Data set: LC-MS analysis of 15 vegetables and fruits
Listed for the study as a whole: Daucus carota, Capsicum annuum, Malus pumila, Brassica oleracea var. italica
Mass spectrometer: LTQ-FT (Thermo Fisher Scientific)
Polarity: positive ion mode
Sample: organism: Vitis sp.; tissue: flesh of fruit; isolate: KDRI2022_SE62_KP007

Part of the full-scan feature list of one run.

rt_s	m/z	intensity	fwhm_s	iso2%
2342	1120.642	7.1e3	21	-
2342	287.222	7.1e3	30	-
2346	395.074	1.7e4	25	-
2346	846.071	8.8e3	90	-
2349	527.171	9.0e3	17	-
2349	675.322	6.3e3	66	-
2352	612.646	1.7e4	38	-
2352	409.182	1.6e4	14	-
2360	843.095	1.9e4	72	-
2360	290.075	1.2e4	16	-
2364	750.990	6.2e3	76	-
2368	580.260	9.1e3	28	-
2368	751.763	8.0e3	54	-
2372	251.164	1.9e4	15	-
2372	579.152	7.4e3	35	-
2383	199.029	9.6e3	210	-
2383	1154.257	6.5e3	35	-
2387	670.710	8.0e3	79	-
2387	865.191	7.2e3	39	-
2387	1444.362	5.6e3	19	-
2399	272.112	1.1e4	18	-
2403	354.144	1.8e4	18	-
2403	561.192	5.4e3	46	-
2403	172.170	4.9e3	31	-
2408	327.070	9.7e3	29	-
2408	561.052	6.0e3	26	-
2408	195.065	5.5e3	35	-
2414	722.171	1.3e4	29	-
2421	168.065	4.4e3	53	-
2426	779.170	7.4e3	42	-
2426	307.101	5.9e3	71	-
2426	673.643	5.6e3	32	-
2433	866.205	1.8e4	75	-
2433	865.204	8.9e3	38	-
2433	611.605	7.9e3	77	-
2433	839.161	7.7e3	47	-
2433	614.040	4.3e3	28	-
2433	316.036	3.9e3	20	-
2436	523.216	2.0e4	25	-
2441	248.113	1.2e4	22	-
